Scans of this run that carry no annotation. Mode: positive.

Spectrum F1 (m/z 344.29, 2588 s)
84.091 : 6
106.090 : 9
187.093 : 6
255.901 : 7
263.310 : 6
268.275 : 10
272.162 : 7
286.355 : 7
290.174 : 6
299.233 : 17
303.175 : 7
308.342 : 9
311.251 : 9
312.288 : 100
326.288 : 46
327.147 : 77
330.277 : 5
335.837 : 5

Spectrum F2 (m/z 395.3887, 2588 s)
95.085 : 34
97.101 : 37
107.085 : 17
109.101 : 100
111.081 : 12
111.117 : 40
121.101 : 20
123.117 : 49
125.096 : 37
125.133 : 16
135.117 : 14
137.133 : 29
149.133 : 62
151.148 : 40
191.180 : 22
359.367 : 13
377.378 : 18
395.389 : 97

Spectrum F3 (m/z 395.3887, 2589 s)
95.047 : 11
111.140 : 11
123.110 : 12
125.084 : 11
137.103 : 8
149.186 : 17
151.187 : 8
153.152 : 6
163.154 : 5
167.215 : 8
177.145 : 9
191.176 : 24
233.207 : 9
319.384 : 7
339.264 : 9
359.399 : 45
377.365 : 100
378.390 : 6

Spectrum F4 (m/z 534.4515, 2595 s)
123.155 : 4
327.271 : 5
348.214 : 5
354.218 : 5
396.760 : 5
404.318 : 4
447.530 : 24
461.368 : 5
476.431 : 6
478.395 : 12
479.426 : 8
480.236 : 8
490.469 : 5
498.849 : 13
499.664 : 6
506.497 : 6
516.576 : 100
517.473 : 33

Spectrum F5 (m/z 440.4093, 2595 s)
123.117 : 2
283.264 : 11
300.290 : 14
340.321 : 58
384.348 : 3
440.410 : 100

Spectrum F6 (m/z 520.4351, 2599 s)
109.118 : 5
123.147 : 5
141.091 : 4
211.152 : 4
251.194 : 4
315.233 : 4
347.213 : 4
414.393 : 9
446.366 : 5
447.364 : 29
461.539 : 4
464.346 : 7
475.385 : 8
476.462 : 4
484.007 : 7
484.917 : 9
502.470 : 100
503.330 : 83

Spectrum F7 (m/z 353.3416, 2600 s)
93.070 : 7
95.085 : 31
97.101 : 25
107.086 : 7
109.101 : 28
111.080 : 7
111.117 : 18
121.102 : 8
123.117 : 20
125.096 : 8
135.117 : 14
137.132 : 8
149.132 : 14
151.149 : 7
163.149 : 6
285.278 : 15
317.321 : 12
335.331 : 100

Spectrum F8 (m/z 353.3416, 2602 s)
97.095 : 5
109.105 : 8
121.068 : 4
123.144 : 8
149.097 : 4
151.142 : 8
165.198 : 5
198.074 : 2
223.232 : 2
251.028 : 6
283.327 : 4
285.262 : 42
293.251 : 4
297.199 : 4
307.321 : 7
311.381 : 12
317.376 : 34
335.342 : 100

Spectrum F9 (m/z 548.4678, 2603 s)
210.228 : 6
298.194 : 3
395.475 : 3
437.282 : 7
447.469 : 3
460.377 : 3
474.436 : 4
490.496 : 4
493.338 : 70
502.552 : 3
503.535 : 6
505.469 : 4
512.569 : 5
513.567 : 9
516.473 : 4
520.710 : 4
530.541 : 100
531.502 : 39

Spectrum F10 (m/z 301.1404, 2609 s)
119.837 : 1
197.956 : 1
240.233 : 4
245.079 : 3
269.976 : 1
282.316 : 4
283.255 : 1
301.141 : 100

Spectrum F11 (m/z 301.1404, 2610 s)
111.133 : 12
119.034 : 13
123.157 : 29
127.077 : 15
139.011 : 10
149.161 : 12
155.084 : 10
163.193 : 28
187.131 : 19
215.181 : 10
243.273 : 11
245.212 : 50
255.243 : 11
265.291 : 10
275.273 : 10
282.332 : 55
283.247 : 100
284.292 : 41

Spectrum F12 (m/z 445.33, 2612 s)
85.118 : 23
97.080 : 4
125.119 : 4
139.082 : 100
149.092 : 13
167.067 : 7
189.194 : 10
287.190 : 39
288.087 : 3
289.222 : 81
305.223 : 21
306.208 : 6
307.174 : 81
314.375 : 32
389.232 : 39
427.361 : 81
428.140 : 7
429.223 : 26

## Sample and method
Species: Homo sapiens
Acquired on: LTQ Orbitrap Velos
Run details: extract: MPLEx chloroform phase (lipids); material: primary human microvascular endothelial cells; treatment: mock infection; method: lipidomics, positive mode, HSS T3 column, LTQ Orbitrap Velos; time: 36 h
Project: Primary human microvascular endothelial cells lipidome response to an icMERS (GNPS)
